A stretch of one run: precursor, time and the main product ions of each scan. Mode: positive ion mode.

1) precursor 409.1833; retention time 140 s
strong (>30%): 409.1828
medium (5-30%): 103.0392 129.0526 136.0614 151.0401 160.0625 179.0710 184.0431 188.0987 196.1668 205.0804 209.0738 209.0988 211.1586 219.0117 223.0930 225.1111 276.1435 278.1628 279.1628 293.0943 303.0563 314.1351 315.1366 335.1625 345.0062 361.1878 407.0349

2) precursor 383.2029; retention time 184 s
strong (>30%): 248.1390 249.1434
medium (5-30%): 84.0822 97.0651 98.9765 111.0088 120.0573 136.0519 136.0844 147.0821 149.0586 150.0668 151.0679 155.0880 155.1153 164.1089 183.1145 195.0967 202.1047 225.1152 237.0304 245.0685 250.1438 307.0494 307.1681 325.1937 365.1885 381.1882

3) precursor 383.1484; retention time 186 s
strong (>30%): 248.1389 249.1419 381.1888
medium (5-30%): 97.0639 101.0627 107.0455 109.0633 121.0661 125.0602 126.0858 127.0738 139.0741 149.0555 150.0661 156.1380 179.1108 183.1490 184.0780 195.0998 213.1308 250.1430 267.1195 295.1521 327.1031 363.1776 365.1964 381.2261 383.1523

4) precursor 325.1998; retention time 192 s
strong (>30%): 325.1972
medium (5-30%): 85.0272 91.0524 97.0662 98.0633 107.0849 113.1000 119.0839 120.0788 123.0802 131.0452 135.0696 137.0591 142.0800 145.1021 147.0868 149.0934 150.0555 177.0904 181.0470 182.1112 185.0387 189.1244 201.0445 255.0126 255.0444 267.0613 323.1847

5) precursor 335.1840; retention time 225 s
strong (>30%): 335.1827
medium (5-30%): 91.0581 95.0847 96.0504 110.0353 123.0697 127.1233 134.1099 151.0499 163.1002 167.0712 177.0912 182.0708 196.0961 210.0892 224.1578 234.1963 237.1127 243.1313
weak (<5%): 333.1585

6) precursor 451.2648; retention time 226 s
strong (>30%): 451.2654
medium (5-30%): 99.0439 102.0954 125.0912 149.0961 175.0784 189.1124 191.0655 191.0947 220.1035 228.1084 233.1157 235.1343 245.1396 251.0855 251.1230 295.1558 305.1749 335.1413 335.1815 393.2288 394.1928 395.2079 431.2437 433.2137 433.2510 449.2143 449.2459

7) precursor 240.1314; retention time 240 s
strong (>30%): 105.0330
medium (5-30%): 106.0368 123.0763 159.1141 163.0749 174.0960 227.0712

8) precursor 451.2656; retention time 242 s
strong (>30%): 209.0787 335.1795 449.2488 451.2660
medium (5-30%): 97.1000 123.0803 125.0961 165.0897 167.0692 167.1086 171.0942 186.9778 191.1039 210.0862 225.1042 227.1306 235.0889 245.1372 247.1294 251.1238 265.1042 267.1240 309.1660 336.1883 378.2088 393.2238 433.2569 448.2926

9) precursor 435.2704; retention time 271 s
strong (>30%): 435.2719
medium (5-30%): 83.0119 93.0708 121.0959 125.0918 160.9556 161.0961 163.0747 171.0992 189.1100 227.1287 237.0851 239.0916 245.1405 249.1492 263.1584 267.1229 331.1931 335.1819 378.2299 397.2191 415.2349 433.1502 433.2603
weak (<5%): 95.0536 136.0471 137.0967 182.0412

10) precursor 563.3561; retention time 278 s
strong (>30%): 563.3563
medium (5-30%): 119.0767 137.0584 151.1086 158.0833 179.0683 183.1365 203.0712 209.1369 215.1465 217.1228 249.1097 251.1243 256.0853 290.1241 309.1174 309.1591 325.1542 403.2496 431.2604 447.2650 449.2942 450.2803 505.3147 507.3220 523.1967 543.2816 561.3361

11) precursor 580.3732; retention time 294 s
strong (>30%): 580.3726
medium (5-30%): 95.0479 125.0943 139.0804 139.1189 151.1150 153.0932 191.0986 202.1246 209.1436 215.1254 242.2120 257.1168 321.2071 343.2352 363.2139 379.2107 391.2055 401.1919 402.2201 409.1905 418.0245 419.2252 438.2680 466.2451 521.3109 577.3322 578.3373

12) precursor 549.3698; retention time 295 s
strong (>30%): 368.2105 412.2371 468.2999 469.2980 547.3575 549.3739
medium (5-30%): 100.0758 165.0972 176.1099 280.1570 290.1885 306.1891 324.1881 325.1884 332.2021 350.2047 369.2157 376.2132 391.2211 394.2298 413.2342 424.2739 438.2733 450.2797 456.2772 512.3341 544.3379 547.2877

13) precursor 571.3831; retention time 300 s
strong (>30%): 412.2354 468.2983 469.2982
medium (5-30%): 100.0752 112.0760 123.0791 125.0947 153.0894 157.1071 176.1104 193.1211 200.1079 227.1298 306.1855 307.1847 329.1980 350.2093 368.2070 376.2152 383.1996 413.2217 418.2404 438.2627 456.2582 499.3028 512.3328 556.3695 569.3272

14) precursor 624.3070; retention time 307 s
strong (>30%): 622.0283
medium (5-30%): 209.0774 211.0949 227.1298 230.2479 393.9683 413.9767 415.9709 435.1970 436.1972 437.2130 477.9876 540.0087 558.0175 624.3082
weak (<5%): 184.0769 209.0533 311.9386 331.9512 351.9596 353.9577 395.9592 407.2397 455.9873 475.9914 476.9841 541.0044 621.4086

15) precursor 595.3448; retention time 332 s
strong (>30%): 595.3447
medium (5-30%): 81.0692 121.1022 123.0454 125.0945 126.1060 127.0762 133.1010 144.0928 165.1241 181.0458 181.1235 189.0860 227.1267 251.1278 293.1270 301.1458 307.1436 337.2329 407.2422 409.2244 435.2322 436.2408 453.2560 465.2435 538.2867 592.3183 593.3606

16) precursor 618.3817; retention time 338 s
strong (>30%): 125.0981 189.1124 227.1282 397.2211 415.2325 415.9712 455.9910 540.0084 558.0195
medium (5-30%): 151.1113 171.1023 173.1176 190.1164 194.1279 246.1393 289.9438 290.9248 293.1393 409.2518 411.2309 413.2471 413.9752 429.2509 457.9726 475.9959 477.9870 567.3102 615.3395

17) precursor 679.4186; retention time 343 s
strong (>30%): 679.4192
medium (5-30%): 95.0907 97.0660 125.0594 137.1207 147.1187 157.0435 167.1037 167.1434 184.0741 187.1083 201.1349 207.1440 209.1159 227.1300 227.2009 233.1629 261.1196 275.1601 279.1182 417.2629 419.3162 491.3183 508.2802 577.2989 676.4468 677.3754 677.4077

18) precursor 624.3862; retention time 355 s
strong (>30%): 622.0282
medium (5-30%): 268.9980 289.9408 413.9741 437.2099 455.9897 475.9982 477.9907 540.0043 621.3518
weak (<5%): 125.0973 125.9947 171.0797 184.0757 189.1137 211.1010 226.9733 227.1279 231.1240 245.9410 291.9443 324.1426 329.9613 549.3212 556.3622 621.9536 622.3143 622.3608

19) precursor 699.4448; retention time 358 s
strong (>30%): 699.4418
medium (5-30%): 99.0816 125.0639 135.0434 136.0520 149.1300 151.1529 163.1091 177.1152 195.1058 227.1297 245.1108 245.1394 275.2000 293.2083 307.2054 333.1448 337.2443 353.2729 371.1646 387.2346 393.2554 436.2774 468.2993 485.2992 536.3290 679.4341 697.4316

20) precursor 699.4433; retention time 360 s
strong (>30%): 699.4428
medium (5-30%): 101.0898 109.1015 121.1017 133.1033 147.1167 175.1145 189.1095 208.1426 227.1248 237.1282 257.1605 275.2054 355.1879 368.2046 397.2223 411.3320 413.3228 415.2266 459.2752 468.3040 469.2980 480.3467 605.4190 643.3768 656.4647 696.4402 697.4181

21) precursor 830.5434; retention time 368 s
strong (>30%): 227.2013
medium (5-30%): 227.1283 228.2040 830.5526
weak (<5%): 111.0821 125.0592 129.0547 133.0949 183.1686 221.1089 227.0950 265.1669 271.1607 289.1395 309.7348 344.1354 359.2747 369.2181 398.2275 415.2392 429.8652 435.1996 461.2771 463.2863 568.2372 685.3687 813.5100 827.4604

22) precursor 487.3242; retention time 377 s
strong (>30%): 487.3242
medium (5-30%): 95.0848 101.0517 111.1138 119.0882 127.0762 135.0780 137.0945 147.1230 161.0441 175.1461 209.1349 211.0252 216.1243 221.1104 228.2054 229.1557 237.1251 245.1465 251.0371 255.2161 273.2606 288.9586 312.1934 337.1416 361.2031 379.2843 485.3368

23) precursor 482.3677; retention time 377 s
strong (>30%): 227.2007
medium (5-30%): 95.0878 97.1007 123.0520 133.0857 137.0735 163.0773 177.0541 177.1124 180.0718 188.1206 193.0693 199.0222 207.1353 207.1697 218.1550 228.2039 229.0803 239.1472 256.1364 283.1859 298.1089 309.1117 330.2046 335.6806 383.2934 479.3085 479.9583

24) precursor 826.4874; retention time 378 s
strong (>30%): 227.1265 245.1389 313.2737 483.3676
medium (5-30%): 125.0963 135.0803 184.0751 189.1133 228.1326 239.2371 246.1403 255.2308 284.3271 314.2435 314.2769 484.3698 823.4506 823.5522 826.4875
weak (<5%): 97.0987 137.1317 155.0706 213.1095 256.2331 275.2017 388.2371 449.2792 451.3288

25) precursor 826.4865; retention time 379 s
strong (>30%): 227.1285 245.1385 313.2731 483.3659
medium (5-30%): 97.1031 121.0672 125.0941 151.0447 165.0871 177.0949 184.0688 189.1108 203.0737 228.1320 239.2323 255.1360 255.2320 284.3329 314.2720 315.1095 367.2566 381.2212 433.0998 459.2887 484.3642 537.2593 617.2089 824.5435

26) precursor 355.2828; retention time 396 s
strong (>30%): 355.2802
medium (5-30%): 70.9811 97.9924 99.0657 100.0693 127.0935 134.0939 176.0751 186.1348 193.0361 193.1219 232.1045 245.0593 278.2575 310.3084 310.3391 324.3241 325.3325 338.3368 339.2200 353.3501

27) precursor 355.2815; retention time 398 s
strong (>30%): 355.2810
medium (5-30%): 109.1014 117.0725 160.9935 174.1332 193.1467 237.0514 308.3278 309.3287 310.3210 324.3244 353.3498
weak (<5%): 338.3379

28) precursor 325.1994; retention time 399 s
strong (>30%): 186.2220
medium (5-30%): 107.0491 116.9615 125.1016 184.1998 185.1930 187.2247 217.0797 219.7432

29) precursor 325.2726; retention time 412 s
strong (>30%): 186.2221
medium (5-30%): 111.1076 135.1163 160.0325 184.2089 187.2225 223.1634 247.0274 308.2513

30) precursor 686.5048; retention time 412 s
strong (>30%): 255.2313
medium (5-30%): 133.0847 177.1133 189.1129 227.1263 256.2345 257.2321 283.2638 589.4262 590.4437 683.4677 684.4507
weak (<5%): 89.0597 109.1023 125.0939 191.1192 193.0861 221.1534 223.1311 255.1464 260.1361 397.2173 409.2245 416.2393 468.3205 604.4537 683.4147 683.4523

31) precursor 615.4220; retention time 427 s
strong (>30%): 311.2944 615.4226
medium (5-30%): 80.0557 89.0592 97.0638 129.0865 143.0834 159.1113 177.1146 197.8915 205.1994 213.1048 215.1154 215.7819 221.1312 227.1270 269.2433 309.2831 312.3011 325.2798 333.1545 495.3317 595.3397 612.9033 613.4039
weak (<5%): 123.0829 149.0617 203.0513

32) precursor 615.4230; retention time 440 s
strong (>30%): 615.4224
medium (5-30%): 109.0974 123.1339 128.1134 133.1042 135.1028 141.0943 193.0501 197.1194 203.0525 227.1295 237.1039 240.1772 249.1918 261.1134 261.2196 317.1728 318.1722 319.1860 329.1745 333.1609 335.2323 401.1110 411.3326 423.2487 449.2083 612.9288 613.4004

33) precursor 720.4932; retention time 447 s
strong (>30%): 311.2955 720.4901
medium (5-30%): 95.0478 109.1076 133.0833 143.1081 184.0759 190.0978 199.1120 203.2472 205.1105 210.1239 230.1455 239.2364 275.1633 285.2645 289.2192 306.2507 312.3006 369.2253 370.0370 378.2377 392.2735 397.3780 422.2490 465.3333 661.4231 717.4559

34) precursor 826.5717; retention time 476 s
strong (>30%): 171.1380 227.2000
medium (5-30%): 133.0882 172.1405 199.1691 228.2057 311.2952 312.2953 823.4904
weak (<5%): 89.0607 107.0871 109.1003 148.1201 153.1427 161.1025 171.2136 197.0778 209.1526 217.1275 221.1329 259.1960 299.1556 303.2166 355.2838 483.3575 563.2985 823.5536 824.5822

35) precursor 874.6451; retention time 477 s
strong (>30%): 311.2945
medium (5-30%): 89.0648 133.0878 177.1107 181.0810 227.1988 228.2047 267.1658 312.3000 857.6234 872.5514 874.6482
weak (<5%): 113.0578 123.1183 179.1487 199.1694 223.1507 245.1421 255.2365 312.2568 353.2186 415.2001 441.2625 443.3246 463.2588 615.3425 829.4409 872.6296

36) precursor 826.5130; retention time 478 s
strong (>30%): 227.2003 311.2956
medium (5-30%): 133.0855 151.0737 171.1388 177.1132 271.2204 285.1698 312.2977 367.1794 484.2657 505.3369 797.0205
weak (<5%): 117.0521 155.1006 175.1041 179.1459 184.0770 193.0833 231.2134 259.1958 303.1261 369.2220 519.3689 615.6780 794.9922 809.4711 824.5643

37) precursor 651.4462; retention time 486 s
strong (>30%): 171.1381 227.2003 649.4313 651.4479
medium (5-30%): 89.0607 111.1182 122.1064 137.0528 171.0997 172.1413 187.1335 199.1710 203.1071 211.0947 213.1151 220.1779 228.2049 294.1719 311.1393 311.2989 365.1127 395.2076 427.3600 455.3708 505.3448 533.3825 633.4589 648.4413

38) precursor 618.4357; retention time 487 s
strong (>30%): 89.0597 102.0713 133.0888 149.0919 159.1141 161.1301 177.1122 189.1666 197.0828 199.0671 221.1325 227.1267 259.1602 285.1829 293.2260 314.2764 333.1883 361.1951 362.2056 409.3445 427.3554 540.0060 570.3097 597.5637 615.4193 616.4258 618.4410
medium (5-30%): 82.0747

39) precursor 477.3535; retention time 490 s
strong (>30%): 477.3525
medium (5-30%): 91.0535 93.0741 95.1004 101.0495 105.0667 137.1413 151.1088 153.0341 153.0574 157.0257 158.0685 163.1080 177.1815 187.1497 206.9836 233.1494 238.0984 240.8102 253.0639 329.1780 333.1469 337.0761 365.1985 366.1956 418.3756 475.3363

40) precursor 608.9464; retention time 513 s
strong (>30%): 97.1010 115.1111 117.0907 119.0849 121.0656 130.0799 173.1541 189.1057 197.0765 199.1520 206.0997 211.2113 227.1325 227.1830 283.2587 321.1650 324.1971 335.0141 371.2402 411.3657 429.2820 477.3586 543.3909 605.4354 606.4684 607.4067 607.4442
medium (5-30%): 165.0956

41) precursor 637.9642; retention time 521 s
strong (>30%): 115.1099 117.0902 173.1312 173.1541 635.4446
medium (5-30%): 149.1297 159.1379 162.1300 169.1056 174.1546 183.0663 211.0943 231.1944 232.1982 233.1723 251.1220 283.2692 291.2118 324.1707 411.3598 412.3700 413.3669 429.2842 487.3252 621.4300 634.5267 635.3228 636.4418

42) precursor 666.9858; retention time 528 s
strong (>30%): 115.1097 117.0901 173.1529
medium (5-30%): 81.0577 101.0684 105.0666 171.1396 183.1031 193.0471 227.2017 231.1963 233.1770 234.1770 255.2332 277.1453 289.2372 295.1541 311.2190 312.2954 369.2572 385.2186 387.2656 429.2805 485.3378 487.3265 563.3760 664.4758 665.4249

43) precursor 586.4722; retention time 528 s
strong (>30%): 317.1726 318.1734 586.4779
medium (5-30%): 96.0896 97.1015 111.0804 124.0860 125.0996 137.0992 143.1106 173.1019 175.1463 195.0975 207.0995 209.0839 219.1359 225.0715 227.1278 255.1465 305.1733 314.2803 315.1497 336.3235 405.2910 411.3614 412.3643 455.2303 553.4446

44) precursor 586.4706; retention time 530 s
strong (>30%): 305.1777 317.1749 411.3569 586.4752
medium (5-30%): 96.1345 101.0720 109.1002 124.0892 141.0898 173.0732 175.1335 184.8955 209.0980 219.1380 223.1547 233.1832 275.2168 277.1420 299.1276 301.1435 303.1584 342.2220 397.3750 409.2769 412.3701 497.3516 583.4432 584.4426

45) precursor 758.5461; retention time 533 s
strong (>30%): 758.5447
medium (5-30%): 107.0818 133.0874 205.1542 224.0990 227.2020 228.2044 248.1744 285.1733 305.1301 307.2278 309.2763 319.1985 321.1382 389.2418 401.2202 411.3648 469.3641 473.2827 501.2800 503.2963 562.4197 593.4152 755.4870 755.5433 755.9835 756.3713 756.5007

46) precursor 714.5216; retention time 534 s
strong (>30%): 714.5210
medium (5-30%): 227.2004
weak (<5%): 97.0975 143.0876 150.0701 151.1087 228.2032 233.1125 255.1431 265.1382 267.0926 295.1536 310.1374 344.1878 359.2201 361.2356 375.1859 376.2200 385.1978 393.2289 417.2232 429.2598 431.2802 517.3828 561.4070 655.4501 664.4438 711.5093

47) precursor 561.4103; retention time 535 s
strong (>30%): 561.4122
medium (5-30%): 280.2645 559.3943 559.5173
weak (<5%): 85.0601 123.0800 137.0967 143.1119 194.1248 201.1629 205.1993 206.1475 218.2015 223.1302 229.0982 231.1161 240.9612 243.1952 249.1096 261.1441 267.1209 275.1266 277.1452 282.2755 310.3158 311.1377 321.2016 541.3992

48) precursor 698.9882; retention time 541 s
strong (>30%): 698.9890
medium (5-30%): 89.0596 97.0681 126.1031 139.0728 173.1526 231.1940 255.1593 279.1921 311.2206 313.1968 317.1723 317.2055 341.2088 347.1792 356.0635 359.2212 370.2715 371.2329 377.2362 415.2139 417.2277 429.2742 445.2586 445.3130 485.3501 696.4915 697.4793

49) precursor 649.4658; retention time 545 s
strong (>30%): 647.4535 649.4646
medium (5-30%): 93.0729 95.0826 107.0827 117.0908 125.0854 137.0828 153.0872 179.1115 209.0795 211.0934 213.0961 217.1179 279.1614 321.1786 334.1694 335.2161 336.1860 391.2103 393.2232 411.3725 439.3795 440.3850 461.3633 505.3439 537.3389 646.4712

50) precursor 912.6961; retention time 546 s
strong (>30%): 227.2006 255.2321
medium (5-30%): 228.2043 256.2350 912.6968
weak (<5%): 133.0882 199.1687 221.1394 229.2056 255.2787 257.2423 271.2273 283.2608 299.2567 359.2815 387.3114 388.3107 909.6232 909.7075

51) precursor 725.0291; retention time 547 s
strong (>30%): 93.0682 115.1116 117.0883 173.1538 174.1561 231.1940 262.2531 429.2774 680.4709
medium (5-30%): 97.1008 175.1299 183.1003 233.1752 290.2485 294.1360 368.1778 368.2083 369.2444 387.2708 441.2292 443.2461 453.3732 469.3048 473.2949 485.3459 667.5321 717.4902 722.5187

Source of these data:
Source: Homo sapiens
Mass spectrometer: maXis
Extract: methanol 100%
Clinical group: transplant recipients, chronic illness
Side: Right
Method: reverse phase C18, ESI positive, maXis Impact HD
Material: hand skin swab
Time: lab visit
Treatment: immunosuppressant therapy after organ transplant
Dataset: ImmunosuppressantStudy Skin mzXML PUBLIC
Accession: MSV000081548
